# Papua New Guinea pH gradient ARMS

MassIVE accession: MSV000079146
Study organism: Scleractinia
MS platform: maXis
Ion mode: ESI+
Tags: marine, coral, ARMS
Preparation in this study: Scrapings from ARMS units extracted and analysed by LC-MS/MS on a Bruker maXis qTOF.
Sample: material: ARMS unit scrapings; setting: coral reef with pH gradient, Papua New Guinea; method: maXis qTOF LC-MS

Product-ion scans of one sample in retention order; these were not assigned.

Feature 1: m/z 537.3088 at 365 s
strong (>30%): 537.301
medium (5-30%): 135.110 171.070 188.911 211.052 239.047 247.058 267.898 300.910 308.287 333.169 349.954 354.991 377.115 453.135 459.264 467.240 492.096 492.141 517.339 535.291 535.345

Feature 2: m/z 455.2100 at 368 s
strong (>30%): 105.071 161.053 353.167 395.185 413.192 414.202
medium (5-30%): 97.102 123.114 144.923 145.104 155.056 197.066 203.096 207.112 242.062 313.177 325.182 347.122 367.181 412.328 453.172 453.284

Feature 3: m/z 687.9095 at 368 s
strong (>30%): 575.366
medium (5-30%): 278.144 455.205 478.310 479.304 523.339 558.340 576.372 577.371
weak (<5%): 156.107 261.124 268.184 270.123 288.929 330.915 333.233 457.231 525.285 540.320 546.277 575.505 632.389

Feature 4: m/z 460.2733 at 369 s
strong (>30%): 340.222 400.245
medium (5-30%): 98.060 245.112 276.151 341.229 401.246 402.247 460.268
weak (<5%): 121.105 139.108 143.103 203.903 208.171 209.044 236.150 326.121 361.787 378.261 400.304 417.241 442.348

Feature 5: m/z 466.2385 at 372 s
strong (>30%): 234.144 466.236
medium (5-30%): 144.043 173.075 194.924 207.104 228.194 260.901 268.947 289.147 290.147 290.180 298.147 301.072 311.117 328.087 360.207 369.226 379.197 406.189 432.294 448.233

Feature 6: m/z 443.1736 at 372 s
strong (>30%): 383.146 443.169
medium (5-30%): 109.103 163.039 165.019 207.061 227.143 229.161 243.142 245.153 255.136 257.149 258.116 271.106 273.144 283.129 284.137 301.139 319.152 341.139 384.144 401.158

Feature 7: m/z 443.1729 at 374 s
strong (>30%): 283.131 319.152 383.147
medium (5-30%): 143.089 189.061 193.047 199.147 211.145 233.078 241.125 245.149 255.136 273.144 274.150 297.147 301.136 320.159 323.124 341.131 384.151 401.155 402.165

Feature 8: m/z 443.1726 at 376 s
strong (>30%): 129.067 168.932 202.071 219.072 227.950 241.976 245.150 265.006 267.116 268.028 274.202 283.132 316.094 331.149 342.131 371.045 377.177 381.138 383.140 420.762 441.300 443.166

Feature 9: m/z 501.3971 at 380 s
strong (>30%): 501.390
medium (5-30%): 106.072 126.017 146.025 194.099 197.077 222.181 223.063 246.129 253.078 269.087 295.979 330.145 338.278 370.274 379.142 421.275 436.013 462.339 484.348 498.442 499.375

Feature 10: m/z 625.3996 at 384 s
strong (>30%): 112.990 121.071 149.054 173.007 177.091 200.952 218.945 283.044 288.925 309.119 344.196 353.155 361.198 369.126 373.214 380.694 456.232 489.094 555.367 580.848 592.339 592.848

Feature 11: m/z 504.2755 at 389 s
strong (>30%): 504.272
medium (5-30%): 105.066 106.071 119.084 142.942 175.108 211.104 217.943 229.169 256.140 301.114 302.916 322.045 333.198 392.856 393.227 411.134 458.872 499.715 501.779 502.152 502.321

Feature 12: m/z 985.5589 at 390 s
strong (>30%): 226.950 515.322 516.319 516.357
medium (5-30%): 324.124 343.196 355.186 393.081 396.715 450.973 456.318 491.250 492.887 513.341 514.536 516.212 517.313 576.875 689.283 712.337 851.847 985.549

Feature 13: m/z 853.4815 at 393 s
strong (>30%): 853.472
medium (5-30%): 131.073 156.097 207.135 275.164 281.132 307.013 388.261 398.274 430.901 443.103 444.130 458.318 476.226 485.350 515.320 519.418 537.300 577.873 581.102 619.299 633.415

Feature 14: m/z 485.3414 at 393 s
strong (>30%): 372.252 485.338
medium (5-30%): 373.254
weak (<5%): 217.071 374.253

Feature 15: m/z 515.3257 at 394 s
strong (>30%): 515.322
medium (5-30%): 113.060 114.994 135.067 135.115 160.124 175.158 240.008 254.157 259.079 270.144 275.235 289.179 305.165 353.265 363.741 377.170 389.259 455.354 471.757 512.337 513.357

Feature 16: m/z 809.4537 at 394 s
strong (>30%): 809.450
medium (5-30%): 158.960 226.952 236.155 315.186 339.157 343.190 345.169 360.945 398.951 433.178 441.255 447.228 478.254 489.334 518.826 528.655 624.836 644.181 684.423 804.004 806.528

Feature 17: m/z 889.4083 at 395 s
strong (>30%): 889.406
medium (5-30%): 185.131 294.940 339.193 363.199 440.882 514.865 587.877 605.010 619.854 739.251 807.888 887.369
weak (<5%): 226.951 269.084 318.149 421.219 453.308 482.873 516.230 669.781 697.804

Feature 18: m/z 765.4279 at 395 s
strong (>30%): 765.421
medium (5-30%): 133.086 150.123 224.097 225.060 249.155 287.225 288.904 295.117 352.322 360.233 387.211 398.870 420.908 424.899 427.858 441.291 456.130 487.287 492.865 632.083 666.720

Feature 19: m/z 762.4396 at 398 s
strong (>30%): 723.417 724.413
medium (5-30%): 268.953 271.148 302.105 361.128 362.146 420.201 421.226 432.906 434.236 445.199 494.234 511.127 558.354 608.361 710.349 723.254 723.292 725.410 759.433 760.437

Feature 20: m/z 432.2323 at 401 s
strong (>30%): 105.072 118.910 125.100 133.088 146.063 147.080 151.146 211.060 228.855 252.976 289.177 332.162 358.162 361.220 363.190 365.198 374.179 383.245 391.171 396.251 409.097 430.285

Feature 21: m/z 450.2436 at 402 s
strong (>30%): 122.071 158.029 159.124 164.091 167.079 195.093 240.050 245.115 267.200 277.085 315.135 335.146 389.269 419.182 437.190 443.140 447.268 448.216
medium (5-30%): 103.013 298.886 390.220 393.221

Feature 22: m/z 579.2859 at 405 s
strong (>30%): 309.115
medium (5-30%): 310.119 315.125 327.126 328.124
weak (<5%): 313.115

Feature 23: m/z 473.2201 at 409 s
strong (>30%): 431.202 473.216
medium (5-30%): 95.083 109.100 130.007 137.074 163.144 170.012 200.952 211.142 266.164 272.211 293.144 325.175 326.195 351.198 385.198 386.203 413.085 413.208 432.214 449.220

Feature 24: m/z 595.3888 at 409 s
strong (>30%): 167.072 173.093 181.088 221.103 229.099 265.178 273.990 293.144 296.171 315.130 316.147 316.232 321.035 324.087 345.049 377.109 379.143 394.130 397.115 403.282 480.300 537.244

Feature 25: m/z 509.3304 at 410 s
strong (>30%): 277.160 299.156 507.326
medium (5-30%): 123.116 132.050 179.923 189.165 207.041 257.230 271.335 289.141 298.146 300.161 305.181 316.147 356.184 385.224 403.238 406.105 444.218 466.335 469.363

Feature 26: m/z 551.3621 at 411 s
strong (>30%): 551.358
medium (5-30%): 105.068 107.085 107.964 124.094 135.080 149.129 173.078 203.102 262.918 267.090 270.317 289.121 293.247 309.127 315.138 327.122 365.207 375.320 437.666 457.194 523.236

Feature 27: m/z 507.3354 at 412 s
strong (>30%): 299.156 507.331
medium (5-30%): 135.112 153.130 236.929 238.875 243.036 277.157 278.217 287.162 289.135 293.101 298.142 300.156 346.227 361.213 367.138 385.264 426.251 467.714 479.251 491.374

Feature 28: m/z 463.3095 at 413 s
strong (>30%): 463.304
medium (5-30%): 95.087 143.087 151.075 186.088 188.157 239.140 245.229 256.226 298.220 319.138 345.194 347.212 357.181 364.097 364.223 369.200 379.221 380.288 412.277 423.269 450.200

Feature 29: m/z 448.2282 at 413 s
strong (>30%): 448.222
medium (5-30%): 128.952 135.076 190.161 364.208 412.250 416.200 446.240
weak (<5%): 109.102 136.918 149.991 151.043 159.977 172.173 204.068 205.036 244.126 289.205 316.158 327.158 383.157 401.175

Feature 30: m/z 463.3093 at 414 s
strong (>30%): 463.305
medium (5-30%): 136.120 155.138 156.102 165.052 178.008 227.182 230.083 243.207 262.156 262.917 294.315 299.164 307.798 321.124 328.235 337.162 340.216 357.248 392.209 393.175 461.312

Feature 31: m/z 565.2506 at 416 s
strong (>30%): 142.077 155.012 169.066 199.125 211.020 238.228 424.664 447.184 448.077 488.328 490.248 491.213 493.257 531.248 537.241 538.337 547.231 547.887 549.216 551.327 557.902 562.385

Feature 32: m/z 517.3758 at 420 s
strong (>30%): 517.371
medium (5-30%): 105.066 109.098 123.121 131.074 145.099 147.112 160.963 187.116 271.215 274.229 276.855 277.173 298.136 306.149 310.087 365.150 368.149 381.216 402.053 403.285 499.323

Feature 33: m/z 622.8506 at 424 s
strong (>30%): 105.075 127.076 200.127 235.137 279.184 287.121 315.126 343.230 371.122 374.200 393.243 420.350 453.284 495.357 495.388 511.341 534.845 555.350 557.317 620.280 620.457 622.843

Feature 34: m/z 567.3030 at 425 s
strong (>30%): 150.128 159.120 175.147 226.949 278.915 301.069 311.139 340.947 347.249 360.884 366.886 415.841 433.218 477.301 492.216 509.250 523.272 533.272 535.273 550.547 565.252 565.348

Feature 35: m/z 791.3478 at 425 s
strong (>30%): 789.339 791.340
medium (5-30%): 207.118 327.198 357.241 393.301 415.224 431.919 447.922 463.240 469.321 473.209 483.254 495.335 505.265 565.232 641.374 646.101 650.383 673.175 678.245 777.393

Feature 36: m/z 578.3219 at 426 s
strong (>30%): 578.315
medium (5-30%): 96.055 105.070 115.036 133.084 220.994 235.124 243.125 247.167 273.220 317.139 321.231 336.986 348.154 406.157 427.228 429.716 465.203 498.256 511.344 513.786 575.416

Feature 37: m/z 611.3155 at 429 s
strong (>30%): 611.310
medium (5-30%): 121.102 191.070 226.957 447.143
weak (<5%): 206.909 213.162 220.929 262.927 288.928 297.080 299.193 318.160 332.965 342.905 355.077 385.166 405.119 493.386 543.166 578.319 579.070

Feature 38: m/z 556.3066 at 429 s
strong (>30%): 200.949 556.305
medium (5-30%): 105.068 156.072 236.855 268.869 275.109 281.136 295.169 313.157 336.106 384.198 401.215 421.909 443.225 443.296 451.306 475.254 494.324 526.697 553.296 554.383

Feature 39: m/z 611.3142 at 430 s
strong (>30%): 611.307
medium (5-30%): 550.378
weak (<5%): 161.000 173.080 195.074 200.107 212.007 230.239 255.165 261.029 270.945 270.968 301.946 317.216 330.134 333.200 340.208 459.336 475.271 493.253 543.366 558.367

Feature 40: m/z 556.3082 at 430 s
strong (>30%): 556.302
medium (5-30%): 147.114 183.172 222.119 265.959 319.168 321.159 351.243 351.269 352.254 353.934 359.229 435.270 451.052 471.858 474.664 475.251 477.217 487.304 508.095 512.321 517.320

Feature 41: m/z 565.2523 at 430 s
strong (>30%): 140.067 171.119 221.035 226.942 311.883 361.132 412.417 507.292 537.255 547.223 548.245 549.253 563.204 563.370 563.423 565.247
medium (5-30%): 165.133 246.907 382.872 428.875 523.139 563.247

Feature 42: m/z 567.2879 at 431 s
strong (>30%): 567.281
weak (<5%): 119.103 131.086 158.962 163.146 181.149 204.980 210.884 265.092 294.966 362.941 396.210 435.219 495.220 524.249 534.773 535.293 544.244 548.242 564.402 564.785 565.247

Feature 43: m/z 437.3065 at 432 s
strong (>30%): 437.301
medium (5-30%): 93.075 101.043 109.106 158.966 171.056 172.094 173.072 214.057 220.927 226.953 237.031 303.188 315.166 321.187 365.132 367.221 368.218 369.232 371.185 423.249 435.256

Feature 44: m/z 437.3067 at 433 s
strong (>30%): 118.969 151.969 168.928 176.098 188.039 195.026 211.092 235.047 302.904 309.090 322.272 361.264 367.227 368.227 369.286 371.227 382.349 394.271 399.222 401.125 407.058 435.253

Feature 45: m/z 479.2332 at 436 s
strong (>30%): 479.227
medium (5-30%): 181.045 182.075 213.133 228.951 249.176 252.910 266.160 277.211 284.233 288.159 292.173 300.905 317.091 347.177 366.210 400.261 409.318 410.293 463.041 476.256 477.262

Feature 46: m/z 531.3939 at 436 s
strong (>30%): 135.116 145.103 153.136 218.062 223.090 236.159 254.998 255.222 267.154 305.931 322.952 325.995 332.208 348.194 349.168 401.013 411.182 495.334 514.791 528.373 529.214 529.384

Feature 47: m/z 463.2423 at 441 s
strong (>30%): 343.195 344.193 361.211
medium (5-30%): 117.067 192.940 193.051 201.091 226.946 235.088 239.106 270.085 278.161 309.173 322.285 347.168 356.159 377.197 406.215 411.276 434.189 440.148 461.290

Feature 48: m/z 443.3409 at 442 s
strong (>30%): 109.103 149.132 205.194 341.205 342.211 443.337
medium (5-30%): 121.100 122.065 123.039 123.117 170.104 175.145 189.172 202.160 204.185 206.200 224.932 245.229 255.202 299.194 309.219 383.219

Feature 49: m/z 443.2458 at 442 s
strong (>30%): 149.128 205.195 341.207 383.217 443.242
medium (5-30%): 95.085 107.084 109.100 110.106 123.078 123.115 133.100 135.114 162.131 185.128 199.142 203.215 215.176 255.206 273.218 323.195 342.205

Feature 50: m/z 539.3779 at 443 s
strong (>30%): 149.129 259.164 461.348 479.356
medium (5-30%): 123.041 123.116 146.090 161.127 198.088 209.116 246.151 252.186 260.164 265.829 344.997 359.193 373.244 404.302 428.883 443.243 484.395 537.333

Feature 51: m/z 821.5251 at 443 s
strong (>30%): 443.239
medium (5-30%): 158.958 168.076 298.907 345.182 365.194 370.899 395.280 398.901 399.219 400.218 401.218 402.271 442.190 444.246 445.242 483.139 483.384 484.371 493.328 568.890 708.484

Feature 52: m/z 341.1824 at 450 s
strong (>30%): 105.000 341.179
medium (5-30%): 91.057 110.974 119.087 133.033 145.100 151.146 153.016 171.080 181.050 183.029 184.039 195.069 200.082 203.036 218.058 233.078 263.093 288.160 303.283 339.162

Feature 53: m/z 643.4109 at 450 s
strong (>30%): 341.177 342.182
medium (5-30%): 337.268 338.281 341.229 347.198 347.249 357.190 359.185 360.195 641.387
weak (<5%): 147.121 215.134 223.055 257.981 308.186 335.198 341.675 349.225 361.216 404.362 491.214

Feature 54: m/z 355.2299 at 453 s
strong (>30%): 193.122 303.181
medium (5-30%): 97.045 105.072 139.108 149.127 169.027 188.078 191.067 209.079 226.187 238.118 243.107 267.158 268.163 271.171 285.176 287.201 295.322 305.042 305.185 329.177

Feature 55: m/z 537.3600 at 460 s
strong (>30%): 537.358
medium (5-30%): 477.331 478.340
weak (<5%): 126.069 161.092 193.106 204.142 210.160 211.021 232.141 256.007 262.921 269.180 285.165 285.220 308.942 367.054 403.280 422.798 467.267 519.375 535.246

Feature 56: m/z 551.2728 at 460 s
strong (>30%): 549.251
medium (5-30%): 109.102 112.028 145.068 223.085 224.193 233.124 243.943 251.145 317.157 324.931 461.208 476.237 477.293 503.246 505.266 521.257 522.262 533.252 533.263 534.292 536.287

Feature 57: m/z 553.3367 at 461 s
strong (>30%): 98.988 109.104 128.945 149.130 173.128 195.114 199.146 201.167 255.128 287.280 363.263 376.278 447.233 457.293 508.295 523.264 526.744 533.266 537.422 550.257 550.511 551.269

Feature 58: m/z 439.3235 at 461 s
strong (>30%): 437.243 439.321
medium (5-30%): 123.079 123.119 144.043 159.114 168.075 175.145 176.996 180.140 189.161 227.179 228.231 232.180 279.225 285.219 287.223 301.104 333.180 382.216 391.288 393.338

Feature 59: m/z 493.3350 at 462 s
strong (>30%): 493.331
medium (5-30%): 176.117 187.069 340.205
weak (<5%): 107.969 108.054 187.097 230.168 238.104 269.154 283.173 288.920 325.164 339.208 351.203 361.213 381.166 431.332 449.350 449.884 451.318 457.318

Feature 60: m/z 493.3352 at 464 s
strong (>30%): 493.332
medium (5-30%): 133.100 145.098 151.073 155.079 167.033 176.121 180.096 262.159 264.219 269.182 299.193 323.124 324.295 340.207 352.651 355.276 363.277 369.236 379.217 440.259 471.172

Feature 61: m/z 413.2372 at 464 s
strong (>30%): 188.983 242.095 301.109
medium (5-30%): 115.858 117.071 129.966 150.127 157.100 165.028 165.085 169.087 221.142 229.127 251.188 270.192 295.190 295.237 299.196 323.217 331.211 332.215 376.308

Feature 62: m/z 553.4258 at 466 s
strong (>30%): 299.193
medium (5-30%): 129.984 147.119 158.959 188.998 218.019 224.108 253.192 262.923 263.921 273.240 300.201 315.167 333.197 349.206 353.260 404.702 417.217 471.197 516.781 550.294 551.441

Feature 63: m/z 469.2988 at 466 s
strong (>30%): 219.087 343.222 344.224
medium (5-30%): 137.129 138.103 155.108 162.129 172.986 173.077 173.096 174.139 198.977 239.130 244.147 264.190 283.108 294.109 304.882 361.163 369.241 412.279 445.167
